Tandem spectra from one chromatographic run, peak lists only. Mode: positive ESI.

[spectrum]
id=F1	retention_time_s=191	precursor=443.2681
#m/z (Th)	relative abundance
351.307	100.00
341.235	31.37
413.264	29.03
327.289	22.47
359.247	17.64
383.283	8.65
323.221	6.25
327.221	5.85
443.267	5.04
383.243	4.16
345.230	3.83
401.265	3.52
251.049	3.02
301.135	2.92
333.299	2.92
302.302	2.47
411.373	2.38
401.300	2.35

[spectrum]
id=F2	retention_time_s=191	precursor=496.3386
#m/z (Th)	relative abundance
351.308	100.00
341.235	38.57
359.245	30.49
413.262	28.27
496.340	18.93
327.290	16.37
383.283	11.80
345.227	9.72
401.291	7.93
327.218	6.98
184.072	6.66
383.248	6.38
443.266	6.05
443.335	4.97
351.238	3.93
327.078	3.00
443.303	2.94
479.394	2.68

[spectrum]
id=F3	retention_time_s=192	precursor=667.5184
#m/z (Th)	relative abundance
619.489	100.00
597.399	22.40
667.517	19.51
219.174	17.58
339.249	10.67
607.498	9.47
341.236	7.69
619.333	7.34
351.307	3.76
359.246	3.74
383.281	2.39

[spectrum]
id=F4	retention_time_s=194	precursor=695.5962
#m/z (Th)	relative abundance
351.308	100.00
602.355	59.72
618.330	35.45
695.599	22.81
618.476	7.27
602.480	6.29
580.531	3.42
350.307	2.49
635.458	2.18
384.188	2.16

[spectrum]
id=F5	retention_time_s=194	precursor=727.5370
#m/z (Th)	relative abundance
667.516	100.00
351.307	65.72
443.267	22.01
602.356	20.70
695.600	18.64
607.495	17.26
618.328	13.23
341.236	10.21
327.220	9.50
383.251	9.34
727.539	7.67
345.231	6.07
359.247	5.22
695.359	5.08
602.485	2.87
580.539	2.82
618.470	2.79

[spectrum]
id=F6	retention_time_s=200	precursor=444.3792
#m/z (Th)	relative abundance
59.063	100.00
444.379	62.45
250.177	32.57
408.309	27.56
236.162	16.85
362.302	12.28
391.283	11.65
149.023	11.57
266.172	9.20
342.241	7.39
360.248	6.51
220.166	3.29
206.151	2.95
384.285	2.78
384.247	2.51
294.166	2.46
178.120	2.23
248.161	2.17

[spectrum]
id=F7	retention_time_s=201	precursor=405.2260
#m/z (Th)	relative abundance
356.292	100.00
345.229	8.62
297.273	4.45
364.248	3.94
277.050	3.43
175.146	3.41
374.222	2.99
359.252	2.93
356.353	2.92
356.209	2.92
246.198	2.83
322.194	2.78
173.135	2.54
145.101	2.48
228.195	2.34
211.166	2.25
174.151	2.04

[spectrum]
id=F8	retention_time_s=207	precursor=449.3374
#m/z (Th)	relative abundance
367.281	100.00
59.063	54.74
449.337	16.06

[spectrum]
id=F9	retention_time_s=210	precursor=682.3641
#m/z (Th)	relative abundance
637.315	100.00
682.364	14.86
659.297	11.81
654.332	10.99
552.401	10.57
413.265	9.53
581.281	6.66
654.367	2.91

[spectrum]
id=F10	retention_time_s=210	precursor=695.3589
#m/z (Th)	relative abundance
637.306	100.00
637.340	47.07
682.362	33.84
695.356	22.00
654.329	16.46
659.294	15.98
413.267	14.55
552.407	11.37
581.276	9.74
59.062	7.48
659.323	5.80
353.190	5.62
581.245	2.99
525.206	2.84
682.308	2.54
534.390	2.37
475.283	2.35
284.299	2.18

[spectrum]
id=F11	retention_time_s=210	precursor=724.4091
#m/z (Th)	relative abundance
637.318	100.00
695.360	35.40
682.360	22.67
654.331	16.98
659.290	12.92
413.264	11.40
581.276	8.78
552.397	8.34
682.399	6.78
88.112	4.46
353.184	4.12
659.348	3.56
580.533	2.73
677.300	2.46
284.293	2.04

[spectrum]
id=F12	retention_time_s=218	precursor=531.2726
#m/z (Th)	relative abundance
310.312	100.00
531.274	59.86
119.086	42.82
133.064	16.20
293.282	13.26
275.272	9.72
397.202	8.04
293.176	5.40
243.102	3.53
263.128	3.50
411.183	3.14
235.147	2.46
240.233	2.40
205.195	2.38
307.116	2.03
115.056	2.02

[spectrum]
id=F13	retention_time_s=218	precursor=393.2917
#m/z (Th)	relative abundance
149.023	100.00
150.026	97.66
151.029	65.48
393.295	35.03
168.037	14.36
167.034	12.04
169.037	9.94
71.087	8.75
281.161	7.96
57.071	6.11
121.030	5.22
209.079	3.81
280.193	3.53
122.031	2.72
333.013	2.57
191.072	2.43
58.074	2.41
211.081	2.30

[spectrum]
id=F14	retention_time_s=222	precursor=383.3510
#m/z (Th)	relative abundance
332.295	100.00
149.062	46.62
109.103	16.03
81.072	13.81
59.065	11.29
145.101	11.01
332.270	8.33
150.037	8.00
127.111	5.89
157.102	4.91
332.226	4.76
130.935	4.48
365.348	4.37
121.109	4.31
332.327	4.17
67.055	3.74
79.057	3.48

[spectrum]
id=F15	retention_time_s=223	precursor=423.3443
#m/z (Th)	relative abundance
383.330	100.00
423.344	50.15
332.292	17.93
382.112	4.46
365.334	3.99
149.059	3.34
285.260	2.64
247.241	2.05
383.266	2.04

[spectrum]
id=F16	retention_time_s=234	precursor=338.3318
#m/z (Th)	relative abundance
319.299	100.00
338.332	44.43
321.316	17.32
255.140	10.29
255.265	10.29
223.203	9.63
194.098	8.97
135.119	7.95
321.302	5.77
137.132	5.66
127.084	5.45
69.073	5.35
250.972	5.10
57.074	3.65
96.089	3.16
283.763	2.71
236.143	2.47
136.118	2.35

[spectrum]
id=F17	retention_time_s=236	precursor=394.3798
#m/z (Th)	relative abundance
59.062	100.00
381.296	71.24
381.383	62.89
394.380	19.40
319.304	18.25
151.028	17.65
150.027	16.86
338.332	14.03
321.304	10.61
149.022	8.67
195.123	7.86
336.325	7.46
338.214	5.31
152.030	4.75
377.316	4.75
168.038	4.32
381.061	4.05
281.165	3.48

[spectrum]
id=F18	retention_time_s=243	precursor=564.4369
#m/z (Th)	relative abundance
564.438	100.00
312.325	66.99
429.242	20.98
526.440	19.82
484.402	13.83
184.073	7.12
526.373	6.73
484.350	4.64
125.001	3.51
312.361	3.29
104.110	3.12
429.207	2.66
327.203	2.54
504.234	2.51
429.320	2.06
562.624	1.57
547.449	1.55
547.482	1.55

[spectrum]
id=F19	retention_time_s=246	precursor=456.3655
#m/z (Th)	relative abundance
430.388	100.00
297.278	20.95
430.243	14.55
439.341	13.38
415.272	12.21
351.325	6.21
456.366	5.91
174.148	5.14
333.315	4.99
279.231	3.06
315.303	2.50
414.270	2.30
299.257	2.13

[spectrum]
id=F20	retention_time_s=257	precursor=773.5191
#m/z (Th)	relative abundance
750.443	100.00
773.520	62.65
745.489	25.42
219.174	6.17
728.461	3.89
430.389	2.64

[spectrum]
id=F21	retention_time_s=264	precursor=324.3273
#m/z (Th)	relative abundance
149.024	100.00
324.324	85.06
195.017	53.17
279.095	49.85
177.041	35.60
219.059	24.52
219.087	20.26
195.052	14.94
237.102	13.31
195.066	10.06
167.031	9.31
183.030	8.77
219.050	8.53
177.009	5.75
173.046	5.69
237.060	4.44
86.102	2.67
196.126	2.02

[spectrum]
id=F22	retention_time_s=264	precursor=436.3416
#m/z (Th)	relative abundance
413.265	100.00
149.023	29.39
436.340	15.73
391.284	14.79
324.326	12.96
167.033	6.84
301.139	5.93
279.095	5.23
279.160	3.18
326.340	2.03

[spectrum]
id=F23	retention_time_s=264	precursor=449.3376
#m/z (Th)	relative abundance
413.264	100.00
59.063	56.20
149.023	36.16
391.286	21.44
436.341	21.44
324.326	14.47
449.338	12.23
167.034	9.01
301.140	7.92
279.157	5.40
326.339	4.10
279.095	4.05
219.055	2.84

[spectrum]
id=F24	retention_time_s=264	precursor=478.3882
#m/z (Th)	relative abundance
88.114	100.00
413.266	59.62
391.288	14.07
436.344	12.67
478.389	10.64
149.022	10.28
449.342	6.46
324.326	6.31
301.140	3.75
279.090	3.40
279.161	2.40
167.031	2.37

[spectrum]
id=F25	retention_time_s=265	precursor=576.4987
#m/z (Th)	relative abundance
413.267	100.00
478.388	39.99
391.282	26.07
559.466	18.77
324.326	15.17
436.338	9.88
149.023	8.50
279.231	8.28
449.334	6.86
301.140	6.82
279.092	6.01
449.360	5.72
492.401	5.19
413.310	5.12
436.347	5.10
541.472	4.18
209.151	4.16
167.032	4.05

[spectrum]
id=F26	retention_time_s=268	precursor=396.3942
#m/z (Th)	relative abundance
360.324	100.00
59.063	57.57
338.342	22.29
396.395	5.86
321.316	2.56
351.345	2.40

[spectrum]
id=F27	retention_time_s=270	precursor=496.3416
#m/z (Th)	relative abundance
149.023	100.00
391.284	85.69
436.310	66.06
496.341	28.56
394.298	23.78
279.157	18.19
209.083	17.75
191.069	14.84
167.032	12.54
184.073	11.01
383.328	6.98
383.400	5.81
414.273	4.23
425.442	3.98
425.345	3.06
425.363	3.06
425.461	2.66
283.174	2.50

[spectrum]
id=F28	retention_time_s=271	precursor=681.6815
#m/z (Th)	relative abundance
344.349	100.00
338.341	81.01
675.673	36.18
681.682	24.07
321.314	11.88
303.303	5.66

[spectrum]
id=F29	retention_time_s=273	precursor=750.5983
#m/z (Th)	relative abundance
413.266	100.00
360.324	54.69
750.598	14.32
697.656	6.92

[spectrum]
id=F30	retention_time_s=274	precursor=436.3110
#m/z (Th)	relative abundance
338.342	100.00
149.023	14.48
321.315	14.16
303.304	8.75
391.284	7.53
436.309	7.28
394.299	5.28
167.034	2.28

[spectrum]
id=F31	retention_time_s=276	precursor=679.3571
#m/z (Th)	relative abundance
679.363	100.00
673.528	73.68
184.074	22.90
621.311	13.18
59.063	12.35
509.186	2.34
638.332	1.95
565.251	1.92

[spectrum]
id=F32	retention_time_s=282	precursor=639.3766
#m/z (Th)	relative abundance
622.311	100.00
510.188	38.23
566.250	36.18
509.185	15.11
454.126	8.46
336.181	5.97
565.247	5.73
453.122	5.25
621.310	5.00
335.177	4.51
279.115	4.48
223.052	4.24
280.118	3.51
272.209	3.30
623.941	2.92
271.205	2.57
224.055	2.06
620.323	2.00

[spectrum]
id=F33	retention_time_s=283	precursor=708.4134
#m/z (Th)	relative abundance
708.414	100.00
88.114	14.36
621.310	11.45
666.368	8.32
509.186	1.57
565.247	1.00
706.148	0.76

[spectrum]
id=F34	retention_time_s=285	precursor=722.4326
#m/z (Th)	relative abundance
722.427	100.00
679.360	52.54
621.308	41.82
102.129	24.79
694.397	7.93
579.533	6.66
509.183	4.23
565.245	2.69
625.320	1.71
694.540	1.26
453.122	1.13

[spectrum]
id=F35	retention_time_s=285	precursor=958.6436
#m/z (Th)	relative abundance
621.308	100.00
958.642	36.87
722.427	15.50
565.245	7.17
509.184	5.92
679.360	3.73

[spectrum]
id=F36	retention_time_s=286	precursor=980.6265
#m/z (Th)	relative abundance
621.308	100.00
643.290	50.29
958.639	44.26
980.621	17.59
565.245	10.28
509.181	9.12
722.427	3.50
335.177	2.14

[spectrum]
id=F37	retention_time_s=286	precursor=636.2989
#m/z (Th)	relative abundance
509.185	100.00
565.246	96.24
223.052	35.86
453.123	25.07
279.115	15.34
569.245	8.47
625.306	5.28
397.063	5.27
335.180	4.96
271.203	4.32
215.144	4.24
241.063	4.09
297.128	3.83
159.080	2.57

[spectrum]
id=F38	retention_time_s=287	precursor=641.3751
#m/z (Th)	relative abundance
624.321	100.00
512.194	10.65
568.258	10.06
509.186	7.14
511.193	7.09
565.250	6.35
623.318	4.29
567.254	3.77
456.131	2.06

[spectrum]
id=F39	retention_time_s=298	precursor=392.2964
#m/z (Th)	relative abundance
149.024	100.00
150.027	11.83
167.034	10.07
279.160	3.54
168.037	2.37
191.070	2.31
209.079	2.18

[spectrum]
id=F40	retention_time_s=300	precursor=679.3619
#m/z (Th)	relative abundance
679.365	100.00
666.370	37.96
621.312	36.18
59.063	9.76
509.187	4.10
565.248	3.13
659.268	2.06
625.409	1.00
433.156	0.82
453.124	0.80

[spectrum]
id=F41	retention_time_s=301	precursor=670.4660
#m/z (Th)	relative abundance
458.420	100.00
670.467	40.31
325.309	17.52
492.410	9.77
475.292	6.94
625.400	5.70
363.172	5.55
174.149	5.24
419.234	3.82
307.112	3.34
385.298	3.16
119.086	2.70
501.347	2.60
251.045	2.52
492.322	2.49
653.466	2.41
653.427	2.16

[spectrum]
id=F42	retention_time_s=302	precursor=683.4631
#m/z (Th)	relative abundance
458.419	100.00
670.467	62.55
683.463	31.86
625.407	22.22
325.311	12.37
492.399	10.78
59.063	9.05
475.298	8.77
623.317	8.60
385.299	6.30
363.171	4.85
653.459	3.85
670.512	3.82
670.543	3.60
670.383	3.37
500.438	3.37
670.423	3.07
519.365	2.64

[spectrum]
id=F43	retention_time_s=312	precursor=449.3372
#m/z (Th)	relative abundance
59.063	100.00
417.151	13.88
449.341	12.26
149.024	9.35
419.315	3.70

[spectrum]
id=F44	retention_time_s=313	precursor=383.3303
#m/z (Th)	relative abundance
352.358	100.00
383.329	29.57
143.155	28.66
143.116	11.37
351.232	6.29
59.066	5.16

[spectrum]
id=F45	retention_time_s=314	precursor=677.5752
#m/z (Th)	relative abundance
184.073	100.00
149.023	71.71
185.076	30.70
391.283	17.14
186.077	12.16
167.034	9.50
352.357	7.16
279.159	6.84
383.328	3.99
191.069	2.79
209.082	2.67
659.535	2.25

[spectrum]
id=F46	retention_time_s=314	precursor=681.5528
#m/z (Th)	relative abundance
677.549	100.00
184.073	41.77
681.550	16.46
185.076	12.92
186.078	5.40
391.284	4.43
622.485	3.66
149.022	2.43

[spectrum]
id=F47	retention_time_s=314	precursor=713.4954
#m/z (Th)	relative abundance
677.548	100.00
713.490	29.37
681.548	28.74
184.073	19.87
622.474	11.03
185.075	7.99
654.421	6.26
498.484	4.98
186.075	3.43
391.283	3.34
681.368	2.45

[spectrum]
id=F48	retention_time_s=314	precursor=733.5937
#m/z (Th)	relative abundance
677.548	100.00
675.543	54.98
713.496	45.70
184.073	35.74
681.551	31.01
654.426	13.04
733.588	10.36
622.477	10.04
498.484	5.33
185.076	3.76
391.282	3.26
681.361	3.00
186.079	2.21
474.476	2.19

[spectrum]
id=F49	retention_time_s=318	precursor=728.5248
#m/z (Th)	relative abundance
701.556	100.00
728.519	38.09
184.073	35.06

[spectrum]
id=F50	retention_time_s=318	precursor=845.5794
#m/z (Th)	relative abundance
845.576	100.00
728.521	36.62
701.557	30.05
184.074	5.77
219.174	5.73
564.341	3.54
346.175	1.66
632.336	1.10
217.158	1.07

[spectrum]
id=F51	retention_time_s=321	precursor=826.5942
#m/z (Th)	relative abundance
822.502	100.00
808.583	85.11
826.590	62.21
184.073	32.01
723.541	24.89
817.546	24.48
564.344	17.04
632.331	10.66
664.468	8.44
782.508	7.69
219.174	6.37
540.475	4.68
436.340	4.38
804.549	4.24
763.488	2.94
688.392	2.66
346.176	2.22

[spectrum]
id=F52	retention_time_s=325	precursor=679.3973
#m/z (Th)	relative abundance
653.439	100.00
621.345	49.90
679.396	46.22
670.466	40.55
184.073	15.34
340.356	9.97
59.063	5.92
519.369	3.88
185.076	3.01
385.294	2.77

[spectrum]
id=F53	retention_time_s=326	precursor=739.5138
#m/z (Th)	relative abundance
711.491	100.00
698.499	45.68
739.512	39.92
653.438	14.78
680.439	6.66
679.393	5.38
679.508	5.25
639.453	4.83
515.466	2.91
621.341	2.89
670.464	2.50

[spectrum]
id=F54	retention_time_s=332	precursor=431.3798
#m/z (Th)	relative abundance
431.377	100.00
165.093	40.06
167.071	26.73
166.096	20.68
165.055	11.90
193.088	10.29
151.071	9.86
163.110	9.46
167.094	7.18
137.062	6.51
160.162	4.69
123.109	4.11
149.097	3.77
191.108	2.56
71.084	1.56

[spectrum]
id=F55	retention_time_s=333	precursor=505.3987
#m/z (Th)	relative abundance
469.364	100.00
469.328	21.12
59.062	18.32
492.400	15.80
505.396	10.28
429.370	9.61
492.446	7.93
447.347	7.90
431.354	5.18
431.374	4.42
489.401	4.28
363.176	3.90
492.321	3.29
149.022	2.95
492.431	2.43

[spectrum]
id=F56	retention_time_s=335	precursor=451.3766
#m/z (Th)	relative abundance
429.371	100.00
165.090	46.56
352.356	39.99
445.364	13.15
163.111	7.30
205.122	6.65
451.380	6.59
203.126	6.09
149.094	5.98
427.358	4.73
401.350	4.58
177.089	4.57
307.299	4.01
139.075	3.99
187.110	3.67
59.063	3.60
219.138	3.56
233.150	3.24

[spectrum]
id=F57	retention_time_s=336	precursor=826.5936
#m/z (Th)	relative abundance
219.174	100.00
801.549	93.85
808.582	30.22
826.587	27.73
784.526	13.75
184.073	11.08
643.468	7.59
767.463	6.96
203.142	2.73
728.464	2.04

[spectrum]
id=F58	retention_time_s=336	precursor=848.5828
#m/z (Th)	relative abundance
826.533	100.00
808.584	63.09
801.546	62.06
826.588	49.34
848.574	35.08
184.073	17.86
643.466	16.94
767.459	14.17
219.173	13.67
784.524	8.95
789.499	5.07
665.509	2.72
506.488	2.01

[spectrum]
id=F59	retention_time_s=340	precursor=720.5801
#m/z (Th)	relative abundance
720.572	100.00
184.073	87.68
609.381	9.96
185.076	7.16
701.563	2.61
702.556	1.95

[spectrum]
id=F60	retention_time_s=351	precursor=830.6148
#m/z (Th)	relative abundance
780.554	100.00
184.074	63.67

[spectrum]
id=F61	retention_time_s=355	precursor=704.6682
#m/z (Th)	relative abundance
184.073	100.00
185.076	28.41
686.565	7.95
702.321	5.32
125.000	4.32
184.960	4.29

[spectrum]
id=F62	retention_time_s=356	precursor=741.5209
#m/z (Th)	relative abundance
725.556	100.00
666.482	35.42
542.490	26.29
704.575	5.91
718.539	2.87

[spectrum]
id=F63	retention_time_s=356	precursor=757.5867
#m/z (Th)	relative abundance
184.074	100.00
725.556	72.86
666.482	24.97
542.490	15.34
185.077	13.41
741.531	5.63
704.575	5.31
755.136	3.72

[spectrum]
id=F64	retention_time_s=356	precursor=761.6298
#m/z (Th)	relative abundance
757.557	100.00
184.074	37.94
703.574	27.56
725.553	5.55
761.625	4.64
185.076	3.99

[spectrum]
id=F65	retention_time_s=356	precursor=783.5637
#m/z (Th)	relative abundance
783.567	100.00
757.556	38.09
778.535	23.95
184.073	23.65
703.574	23.25
185.076	4.35
719.459	3.69
595.468	2.73
761.626	2.56
186.077	2.18
725.557	2.14

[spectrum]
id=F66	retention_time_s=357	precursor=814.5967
#m/z (Th)	relative abundance
792.552	100.00
783.566	85.79
184.073	39.67
756.550	37.04
757.555	19.73
703.569	10.80
778.533	10.51
814.603	7.04
719.457	2.36

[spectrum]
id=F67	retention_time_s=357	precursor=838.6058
#m/z (Th)	relative abundance
780.552	100.00
792.550	64.99
783.566	49.54
756.552	39.82
184.073	33.54
838.606	22.40
757.555	10.64
778.536	7.28
814.605	6.45
814.548	5.86
703.572	5.36
629.537	2.51

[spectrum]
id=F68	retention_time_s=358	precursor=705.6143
#m/z (Th)	relative abundance
184.073	100.00
185.076	32.46
186.078	12.80
687.568	3.56
703.323	2.75

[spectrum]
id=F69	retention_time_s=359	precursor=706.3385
#m/z (Th)	relative abundance
184.073	100.00
185.076	37.31
186.077	25.84
187.080	2.98
688.569	2.68
687.568	2.28
704.316	2.01

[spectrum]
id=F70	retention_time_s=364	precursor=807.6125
#m/z (Th)	relative abundance
184.073	100.00
185.076	11.49
804.981	4.53

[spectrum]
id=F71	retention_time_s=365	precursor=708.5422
#m/z (Th)	relative abundance
708.544	100.00
184.073	34.01
185.076	10.42
186.077	5.06
124.999	1.05

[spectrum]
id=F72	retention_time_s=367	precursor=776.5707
#m/z (Th)	relative abundance
776.580	100.00
751.572	70.02
184.073	22.23
692.498	19.02
568.505	14.55
730.595	10.60

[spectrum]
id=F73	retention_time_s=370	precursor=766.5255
#m/z (Th)	relative abundance
766.537	100.00
729.590	64.99
184.073	26.37
707.460	10.31
583.468	8.47
625.508	4.51
561.484	2.05
146.981	1.55

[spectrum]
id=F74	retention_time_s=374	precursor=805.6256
#m/z (Th)	relative abundance
184.073	100.00
746.478	56.28
622.486	50.74
782.567	30.17
621.483	10.90
745.478	8.89
600.506	7.41
783.572	7.14
769.477	5.86
146.981	4.59
645.483	4.16
802.981	2.81

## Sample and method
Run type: pooled QC
Title: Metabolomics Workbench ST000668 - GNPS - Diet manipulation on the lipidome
